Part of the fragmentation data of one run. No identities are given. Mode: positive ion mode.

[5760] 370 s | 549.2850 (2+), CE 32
'699.013': 6
'694.051': 4
'688.359': 6
'688.026': 7
'661.327': 5
'655.981': 7
'655.660': 11
'655.320': 9
'650.308': 5
'649.979': 4
'618.644': 5
'549.289': 100
'545.528': 8
'545.276': 18
'545.036': 15
'538.527': 4
'520.765': 4
'454.207': 6
'369.653': 8
'355.661': 5
'302.787': 4
'291.138': 6
'235.121': 4
'213.162': 5
'209.092': 4
'185.165': 17
'133.061': 15
'129.102': 30
'120.082': 6
'110.071': 16
'102.056': 9
'101.071': 10
'87.055': 11
'86.097': 42
'84.081': 34
'84.045': 18

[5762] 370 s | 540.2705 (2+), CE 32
'908.474': 8
'672.371': 11
'643.673': 22
'643.335': 40
'642.999': 52
'642.668': 32
'637.661': 8
'637.327': 13
'636.998': 14
'622.842': 12
'606.337': 13
'605.979': 8
'259.092': 15
'243.143': 8
'241.081': 10
'231.098': 17
'226.119': 10
'225.127': 8
'215.138': 8
'213.160': 25
'213.087': 9
'209.091': 8
'203.102': 13
'186.168': 8
'185.165': 82
'185.093': 11
'184.108': 7
'140.070': 20
'133.061': 14
'131.118': 9
'129.102': 41
'102.055': 27
'101.071': 29
'86.097': 100
'84.081': 21
'84.045': 34

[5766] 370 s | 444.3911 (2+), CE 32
'527.277': 10
'526.776': 22
'517.767': 11
'490.727': 13
'490.219': 47
'438.553': 15
'437.896': 16
'432.885': 20
'432.551': 49
'427.204': 10
'426.874': 10
'426.550': 10
'421.209': 15
'420.870': 21
'414.869': 9
'299.204': 18
'275.201': 10
'227.068': 13
'195.088': 17
'173.130': 17
'156.078': 14
'147.116': 9
'133.061': 31
'129.103': 77
'129.067': 16
'120.082': 24
'110.072': 100
'105.070': 10
'102.055': 35
'88.039': 57
'86.097': 14
'84.081': 66
'84.044': 52
'81.070': 11
'70.065': 33
'70.029': 10

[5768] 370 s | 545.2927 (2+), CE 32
'693.692': 6
'656.328': 9
'650.664': 9
'650.316': 19
'644.652': 7
'622.844': 6
'545.297': 100
'536.270': 6
'534.783': 5
'527.281': 6
'440.691': 5
'408.237': 5
'390.226': 19
'302.787': 5
'213.157': 7
'204.087': 5
'201.123': 9
'195.083': 5
'186.076': 11
'185.165': 12
'185.091': 5
'165.055': 5
'156.076': 5
'144.066': 9
'138.054': 8
'136.076': 17
'129.102': 41
'126.055': 10
'120.081': 32
'110.072': 43
'102.055': 9
'101.071': 17
'87.055': 7
'86.096': 49
'84.081': 29
'84.045': 56

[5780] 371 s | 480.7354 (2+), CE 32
'746.358': 11
'647.286': 12
'604.827': 8
'600.301': 8
'532.274': 17
'473.910': 10
'462.278': 12
'441.569': 7
'436.327': 35
'410.168': 8
'409.169': 39
'392.141': 14
'351.239': 16
'339.163': 42
'320.155': 7
'268.126': 36
'239.148': 8
'215.102': 18
'214.121': 7
'193.170': 8
'187.108': 41
'186.123': 13
'155.044': 16
'129.102': 40
'127.087': 7
'120.081': 47
'110.072': 40
'102.054': 7
'101.107': 10
'88.039': 7
'86.097': 16
'85.084': 18
'84.081': 100
'84.044': 18
'72.081': 41
'70.065': 21

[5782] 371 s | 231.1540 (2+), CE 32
'426.265': 7
'382.269': 8
'345.253': 9
'270.186': 5
'231.154': 8
'222.651': 23
'222.149': 100
'217.035': 7
'213.644': 5
'213.144': 17
'204.138': 7
'202.121': 4
'201.125': 5
'200.656': 12
'200.154': 64
'191.148': 9
'187.613': 4
'187.110': 10
'179.131': 6
'174.121': 4
'173.613': 5
'173.112': 27
'166.104': 19
'165.115': 14
'156.109': 5
'151.118': 12
'144.110': 30
'131.084': 7
'120.080': 9
'113.096': 10
'93.070': 6
'86.096': 10
'84.081': 38
'81.070': 4
'69.070': 8
'55.055': 14

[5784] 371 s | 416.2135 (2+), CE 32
'618.328': 4
'617.327': 27
'518.257': 17
'404.227': 4
'403.231': 36
'389.214': 2
'309.166': 2
'304.160': 3
'302.758': 2
'287.137': 7
'274.187': 13
'256.178': 3
'239.151': 8
'216.106': 2
'215.848': 3
'215.102': 25
'188.111': 6
'187.108': 100
'169.098': 7
'142.086': 11
'127.086': 9
'115.087': 2
'112.086': 2
'110.072': 3
'88.040': 3
'86.097': 3
'84.081': 3
'72.081': 33
'70.065': 3

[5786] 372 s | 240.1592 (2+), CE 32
'443.769': 4
'394.483': 4
'382.274': 7
'333.215': 4
'330.136': 4
'242.042': 7
'231.656': 10
'231.154': 30
'229.002': 8
'228.015': 5
'227.027': 7
'226.046': 16
'225.942': 4
'222.652': 27
'222.195': 6
'222.149': 100
'209.664': 5
'209.160': 14
'200.656': 17
'200.154': 56
'187.110': 8
'181.915': 4
'173.113': 9
'166.105': 9
'165.117': 11
'151.119': 7
'145.003': 4
'144.110': 15
'135.919': 5
'129.104': 5
'113.097': 11
'84.081': 18
'55.055': 9

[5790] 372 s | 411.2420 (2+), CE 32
'693.382': 1
'675.368': 2
'658.350': 2
'657.361': 3
'547.316': 4
'529.302': 2
'519.327': 1
'472.278': 2
'463.299': 3
'462.295': 15
'454.268': 1
'445.282': 1
'444.285': 8
'427.279': 1
'426.275': 3
'411.242': 100
'402.732': 2
'402.236': 4
'384.723': 3
'375.709': 3
'332.193': 2
'297.150': 1
'240.134': 2
'195.083': 3
'147.113': 5
'130.087': 7
'129.102': 21
'110.071': 11
'102.816': 1
'102.803': 1
'85.084': 1
'85.064': 1
'84.081': 40
'84.045': 4
'74.060': 1
'72.080': 1

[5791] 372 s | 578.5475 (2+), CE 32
'703.359': 15
'671.864': 10
'668.320': 13
'646.580': 7
'574.883': 12
'574.688': 10
'574.492': 33
'574.287': 23
'574.094': 10
'570.876': 8
'570.674': 10
'570.480': 12
'443.728': 8
'319.136': 10
'302.800': 9
'240.135': 14
'232.141': 7
'202.082': 8
'197.128': 8
'195.084': 8
'157.061': 8
'147.077': 9
'136.076': 18
'129.102': 73
'129.067': 8
'120.081': 50
'115.087': 8
'115.049': 8
'110.071': 100
'105.066': 9
'102.055': 18
'101.071': 23
'86.097': 42
'84.081': 48
'84.044': 49
'83.061': 9

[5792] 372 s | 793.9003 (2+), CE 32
'1021.944': 17
'789.035': 23
'788.047': 17
'780.341': 20
'780.023': 22
'779.365': 17
'771.873': 16
'741.115': 19
'706.313': 10
'302.827': 15
'292.100': 12
'266.169': 11
'227.137': 11
'216.097': 28
'215.754': 11
'215.138': 13
'213.160': 10
'212.105': 10
'209.133': 18
'204.085': 18
'195.083': 15
'186.077': 10
'185.166': 34
'168.065': 20
'147.075': 16
'138.055': 50
'136.076': 11
'130.050': 14
'129.102': 90
'126.055': 17
'110.072': 100

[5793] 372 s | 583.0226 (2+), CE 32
'1001.970': 6
'1001.486': 5
'953.417': 5
'952.947': 8
'706.327': 5
'706.019': 14
'705.691': 8
'668.986': 6
'668.654': 34
'668.323': 73
'667.988': 64
'662.642': 6
'662.317': 8
'619.638': 5
'501.506': 5
'501.245': 5
'310.212': 10
'295.139': 5
'223.108': 5
'216.098': 8
'215.139': 21
'197.130': 18
'187.144': 37
'185.090': 6
'157.097': 10
'147.077': 25
'142.123': 10
'136.075': 11
'130.050': 16
'129.102': 15
'110.071': 19
'105.066': 5
'101.071': 13
'86.096': 100
'84.081': 11
'84.044': 14

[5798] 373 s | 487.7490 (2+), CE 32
'760.390': 6
'747.367': 9
'746.371': 30
'678.352': 4
'647.283': 14
'605.320': 5
'604.821': 5
'533.273': 7
'532.270': 32
'487.750': 5
'416.178': 4
'403.228': 4
'259.094': 4
'239.151': 6
'229.118': 24
'215.101': 4
'214.118': 5
'202.127': 7
'201.124': 100
'187.108': 9
'186.124': 13
'161.092': 4
'156.102': 18
'142.086': 11
'141.103': 9
'136.077': 5
'129.102': 12
'120.081': 22
'112.087': 4
'110.072': 15
'102.055': 10
'86.097': 16
'84.081': 11
'84.045': 7
'72.081': 30
'70.065': 11

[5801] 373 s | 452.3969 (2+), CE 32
'885.955': 12
'730.234': 14
'604.826': 15
'527.224': 19
'496.777': 15
'493.737': 28
'446.567': 25
'440.568': 18
'440.232': 23
'434.559': 16
'434.241': 21
'393.131': 17
'315.199': 16
'247.106': 25
'231.107': 13
'201.124': 65
'198.664': 15
'166.087': 16
'136.075': 67
'129.102': 82
'120.081': 100
'110.071': 79
'104.304': 12
'104.107': 21
'102.056': 25
'101.071': 12
'92.206': 13
'88.039': 21
'86.097': 38
'84.081': 89
'84.044': 59
'83.060': 13
'72.080': 13
'70.066': 37
'70.030': 13

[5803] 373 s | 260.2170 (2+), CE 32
'462.366': 7
'392.299': 5
'391.296': 26
'374.274': 4
'301.220': 2
'260.218': 38
'252.206': 26
'251.704': 100
'227.938': 2
'223.678': 2
'223.176': 10
'214.671': 3
'214.170': 16
'213.963': 2
'213.163': 2
'205.124': 4
'201.113': 10
'187.114': 2
'183.913': 2
'169.102': 2
'157.118': 4
'148.113': 3
'138.625': 4
'131.619': 2
'129.139': 2
'112.112': 27
'99.081': 4
'98.097': 4
'85.029': 20
'84.081': 21
'71.086': 3
'58.065': 19

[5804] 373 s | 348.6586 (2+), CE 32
'439.209': 4
'438.211': 23
'421.182': 6
'420.200': 12
'403.171': 4
'393.189': 3
'352.143': 3
'351.141': 20
'341.158': 12
'324.135': 3
'306.122': 4
'292.141': 6
'259.108': 8
'236.122': 4
'235.119': 46
'232.117': 10
'231.113': 100
'219.609': 19
'211.094': 10
'207.124': 9
'205.071': 4
'204.100': 3
'197.099': 7
'195.089': 11
'187.071': 3
'186.091': 17
'166.061': 17
'162.103': 6
'130.050': 5
'121.085': 5
'120.081': 95
'110.071': 35
'101.071': 3
'85.028': 4
'84.045': 24
'70.065': 17

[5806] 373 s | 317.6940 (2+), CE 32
'488.272': 7
'470.257': 7
'442.265': 6
'424.261': 11
'333.203': 8
'317.694': 100
'315.192': 26
'309.188': 19
'308.688': 53
'302.776': 7
'300.187': 9
'299.682': 39
'297.184': 12
'294.695': 5
'290.679': 10
'284.172': 27
'269.653': 5
'266.162': 21
'203.106': 4
'201.127': 8
'167.087': 5
'159.120': 5
'156.076': 21
'155.089': 6
'147.113': 17
'131.086': 4
'130.087': 13
'129.102': 28
'110.071': 99
'98.207': 4
'86.097': 20
'84.081': 52
'81.070': 6
'78.234': 4

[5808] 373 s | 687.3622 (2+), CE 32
'1134.611': 2
'933.521': 2
'895.516': 2
'867.523': 2
'806.422': 1
'805.422': 5
'782.430': 1
'687.364': 100
'678.853': 2
'678.354': 2
'614.331': 1
'613.830': 3
'605.317': 2
'604.824': 4
'590.825': 2
'569.310': 2
'567.795': 2
'540.303': 1
'479.211': 2
'279.143': 1
'277.118': 2
'240.134': 2
'231.112': 1
'222.123': 2
'217.081': 1
'214.126': 1
'197.103': 1
'185.093': 1
'167.081': 1
'166.087': 3
'157.097': 1
'141.103': 1
'139.087': 1
'129.102': 17
'120.081': 4
'112.087': 1

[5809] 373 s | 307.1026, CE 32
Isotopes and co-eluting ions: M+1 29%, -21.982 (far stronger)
'307.103': 100
'216.048': 35
'215.040': 1
'182.225': 1
'160.035': 5
'158.019': 7
'149.069': 2
'116.992': 1
'77.968': 1
'50.971': 1

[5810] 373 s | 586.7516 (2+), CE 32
'945.383': 10
'944.379': 15
'714.312': 17
'586.756': 100
'583.485': 8
'578.247': 12
'577.733': 7
'577.276': 15
'576.483': 10
'576.277': 11
'576.076': 10
'570.487': 11
'570.284': 15
'529.746': 7
'529.237': 16
'473.199': 13
'472.692': 42
'462.246': 20
'415.183': 7
'357.671': 12
'253.094': 13
'229.118': 7
'201.124': 81
'175.120': 15
'156.101': 8
'156.077': 7
'141.103': 14
'136.075': 8
'129.102': 32
'120.081': 43
'110.072': 79
'102.055': 7
'101.071': 9
'86.097': 40
'84.081': 24
'84.044': 20

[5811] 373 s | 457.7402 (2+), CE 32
'604.822': 45
'595.812': 7
'590.834': 9
'567.794': 8
'540.303': 11
'457.741': 35
'452.574': 9
'441.188': 7
'434.260': 7
'403.552': 6
'398.210': 13
'394.218': 8
'384.717': 10
'384.213': 37
'370.160': 16
'369.176': 12
'310.679': 7
'267.134': 8
'255.135': 21
'240.130': 7
'227.139': 63
'209.129': 9
'204.098': 21
'195.086': 15
'187.072': 10
'170.046': 6
'166.086': 48
'129.102': 47
'120.081': 100
'112.112': 16
'110.071': 36
'102.055': 13
'86.096': 25
'84.081': 21
'84.044': 11
'70.065': 18

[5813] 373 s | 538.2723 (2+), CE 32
'857.395': 19
'744.325': 31
'519.426': 11
'429.203': 14
'372.669': 17
'352.253': 18
'302.803': 14
'261.061': 11
'201.125': 23
'129.103': 24
'120.080': 13
'110.072': 62
'101.071': 19
'86.096': 100
'84.081': 35
'84.044': 30

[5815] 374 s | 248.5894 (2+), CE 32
'248.587': 100
'234.956': 65
'233.872': 26
'212.579': 30
'204.990': 23
'203.576': 23
'187.076': 39
'174.900': 20
'136.076': 37
'114.267': 20
'86.097': 33
'70.065': 20

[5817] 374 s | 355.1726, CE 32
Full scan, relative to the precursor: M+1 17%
'355.173': 100
'148.113': 2
'138.122': 1
'122.165': 1
'122.143': 1
'120.081': 3
'88.904': 1
'84.081': 2
'70.064': 2

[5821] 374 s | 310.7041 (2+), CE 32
'572.280': 14
'355.182': 11
'336.252': 20
'310.703': 100
'302.779': 15
'296.916': 17
'288.196': 17
'279.692': 14
'279.190': 43
'275.205': 11
'225.039': 12
'218.868': 14
'216.026': 11
'208.884': 19
'206.868': 20
'110.071': 13
'84.081': 40

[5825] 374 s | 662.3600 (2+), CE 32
'1101.073': 15
'1037.035': 9
'839.772': 10
'802.420': 28
'802.081': 59
'796.414': 10
'792.752': 9
'765.410': 11
'765.076': 27
'759.728': 12
'759.396': 23
'753.397': 9
'734.723': 13
'734.394': 28
'662.359': 100
'601.815': 8
'597.314': 9
'596.818': 22
'569.798': 9
'540.769': 15
'540.272': 27
'372.202': 10
'343.162': 10
'245.186': 12
'229.118': 11
'216.099': 8
'204.086': 17
'201.124': 32
'186.076': 22
'144.066': 23
'138.055': 25
'132.102': 23
'129.103': 19
'126.055': 27
'110.071': 54
'101.071': 32

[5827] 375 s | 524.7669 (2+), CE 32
'691.801': 11
'635.248': 12
'506.279': 10
'481.208': 19
'480.206': 100
'468.754': 9
'448.262': 6
'409.167': 50
'392.150': 13
'391.154': 7
'339.160': 40
'320.156': 13
'268.127': 30
'263.137': 23
'201.124': 8
'189.089': 8
'187.146': 8
'173.125': 6
'161.091': 12
'155.043': 17
'147.076': 17
'130.050': 9
'129.102': 40
'120.081': 20
'116.071': 20
'110.072': 59
'86.097': 46
'84.081': 25
'84.045': 31
'81.070': 6
'74.303': 6
'74.060': 16

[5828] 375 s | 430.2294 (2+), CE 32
'631.340': 29
'403.230': 15
'229.118': 30
'216.281': 14
'201.123': 100
'156.102': 12
'110.071': 34
'90.039': 12
'86.096': 22
'84.081': 23
'72.081': 20

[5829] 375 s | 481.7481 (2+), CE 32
'656.006': 10
'469.231': 10
'435.885': 10
'419.856': 18
'247.107': 18
'234.127': 11
'201.124': 38
'187.109': 16
'186.088': 9
'181.063': 13
'156.077': 16
'136.076': 28
'129.102': 55
'129.067': 10
'120.081': 32
'110.071': 100
'102.055': 14
'101.071': 13
'88.039': 13
'86.096': 37
'84.081': 54
'84.044': 61
'77.338': 10
'72.081': 20
'70.065': 33

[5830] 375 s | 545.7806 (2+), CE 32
'606.300': 4
'545.781': 100
'537.273': 7
'488.260': 4
'479.757': 7
'469.245': 7
'468.752': 13
'460.279': 12
'442.257': 4
'384.703': 7
'244.091': 5
'232.141': 12
'205.084': 4
'175.120': 4
'173.131': 5
'161.093': 5
'147.077': 17
'143.085': 4
'141.104': 4
'136.076': 7
'133.061': 9
'130.050': 14
'129.103': 17
'129.067': 3
'120.081': 15
'112.088': 4
'110.071': 42
'106.050': 4
'102.054': 4
'101.071': 9
'88.040': 7
'86.096': 30
'84.081': 12
'84.045': 24

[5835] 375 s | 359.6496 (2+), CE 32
'642.678': 36
'302.796': 63
'167.062': 32
'156.079': 35
'128.213': 35
'110.072': 100
'90.045': 34
'87.098': 34
'86.097': 63
'84.082': 35
'70.065': 53
'59.260': 35

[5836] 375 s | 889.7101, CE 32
'206.806': 45
'185.165': 42
'129.102': 49
'126.056': 46
'110.071': 100
'86.097': 69
'84.045': 79

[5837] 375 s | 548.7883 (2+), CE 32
'754.887': 10
'698.991': 11
'621.300': 19
'548.780': 29
'540.281': 33
'539.786': 89
'539.264': 16
'531.264': 18
'442.269': 10
'369.177': 12
'216.106': 11
'187.143': 12
'136.075': 28
'133.060': 12
'129.102': 60
'120.081': 27
'110.072': 100
'102.625': 10
'101.071': 11
'86.096': 58
'84.091': 12
'84.081': 58
'84.044': 37

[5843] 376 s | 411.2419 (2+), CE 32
'519.399': 14
'462.299': 18
'411.247': 100
'263.756': 13
'207.113': 27
'173.132': 13
'129.102': 35
'120.081': 18
'110.071': 62
'86.096': 19
'84.080': 54
'84.044': 15
'73.719': 12

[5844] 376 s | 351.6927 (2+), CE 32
'460.244': 5
'443.225': 7
'426.204': 7
'425.215': 4
'408.192': 5
'332.194': 4
'330.138': 3
'320.177': 4
'315.168': 7
'312.121': 5
'311.660': 10
'308.160': 4
'302.657': 8
'297.155': 8
'255.119': 7
'243.135': 17
'242.150': 8
'240.098': 5
'230.628': 6
'228.135': 9
'222.116': 6
'216.097': 5
'213.109': 8
'208.117': 4
'202.083': 5
'198.087': 6
'197.128': 19
'184.072': 6
'171.113': 17
'145.060': 6
'143.118': 3
'132.102': 35
'129.066': 10
'101.071': 23
'86.097': 100
'84.045': 67

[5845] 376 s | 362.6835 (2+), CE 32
'612.281': 6
'611.276': 30
'594.255': 4
'593.271': 3
'554.253': 8
'498.194': 14
'480.190': 2
'453.174': 3
'452.186': 3
'441.169': 4
'370.133': 9
'362.683': 6
'354.174': 2
'352.119': 4
'324.129': 5
'297.133': 2
'242.076': 2
'171.112': 8
'143.117': 5
'132.102': 3
'87.100': 4
'86.096': 100

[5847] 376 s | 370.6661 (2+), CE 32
'627.242': 3
'597.227': 3
'451.163': 4
'370.666': 84
'362.654': 2
'362.154': 9
'361.660': 3
'353.143': 3
'340.129': 4
'314.626': 23
'314.124': 100
'306.114': 5
'305.611': 27
'305.119': 13
'296.605': 4
'292.115': 7
'291.614': 39
'291.121': 11
'283.107': 4
'282.610': 4
'257.581': 2
'250.096': 5
'241.589': 3
'241.090': 9
'235.071': 3
'234.581': 2
'227.589': 10
'227.092': 32
'226.083': 3
'218.583': 4
'218.087': 9
'212.088': 6
'170.550': 5
'101.071': 3
'86.096': 34
'84.044': 5

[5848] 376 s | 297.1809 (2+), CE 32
'480.310': 4
'479.311': 17
'461.306': 4
'444.250': 4
'434.293': 7
'433.307': 6
'416.291': 4
'415.296': 9
'398.246': 4
'300.062': 7
'299.062': 100
'283.030': 19
'281.051': 23
'265.021': 7
'259.159': 4
'258.657': 16
'250.145': 7
'249.652': 11
'241.142': 4
'240.646': 7
'239.142': 6
'236.155': 8
'235.654': 26
'227.150': 18
'226.649': 59
'218.141': 8
'217.644': 13
'209.130': 8
'208.152': 6
'199.146': 6
'99.008': 11
'98.024': 5
'88.040': 4
'87.055': 24
'86.097': 5
'55.055': 6

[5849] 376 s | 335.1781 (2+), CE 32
'505.310': 6
'426.197': 6
'350.233': 16
'335.180': 100
'332.221': 13
'326.673': 6
'326.174': 18
'312.674': 29
'312.176': 81
'308.158': 5
'303.670': 20
'303.171': 27
'289.672': 8
'289.173': 13
'280.671': 6
'280.169': 24
'272.086': 5
'261.063': 15
'255.123': 10
'246.116': 5
'228.135': 6
'212.141': 5
'197.128': 6
'195.078': 6
'171.115': 11
'165.055': 19
'156.077': 6
'147.044': 23
'132.102': 6
'123.044': 34
'119.049': 17
'110.072': 16
'107.050': 16
'87.100': 5
'86.097': 57
'84.045': 41

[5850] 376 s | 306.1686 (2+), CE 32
'555.687': 2
'555.494': 2
'499.246': 5
'498.246': 16
'423.209': 6
'312.167': 18
'306.165': 13
'300.174': 4
'277.129': 5
'272.177': 8
'268.659': 2
'258.161': 5
'241.132': 5
'237.134': 13
'220.109': 4
'219.867': 4
'216.048': 9
'214.100': 4
'213.138': 2
'213.098': 75
'195.087': 6
'187.088': 6
'170.058': 2
'166.062': 6
'159.092': 11
'141.102': 22
'138.066': 4
'132.081': 5
'130.065': 3
'113.107': 4
'110.250': 2
'110.071': 49
'87.099': 4
'86.097': 100
'68.240': 2

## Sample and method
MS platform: Thermo Q Exactive HF-X Orbitrap
Preparation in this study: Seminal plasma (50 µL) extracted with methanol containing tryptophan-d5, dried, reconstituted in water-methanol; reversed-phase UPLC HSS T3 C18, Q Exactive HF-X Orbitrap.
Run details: run type: pooled QC; chromatography: Reversed phase; Acquity UPLC HSS T3 C18 (100 x 2.1mm, 1.8um); material: Seminal plasma
Data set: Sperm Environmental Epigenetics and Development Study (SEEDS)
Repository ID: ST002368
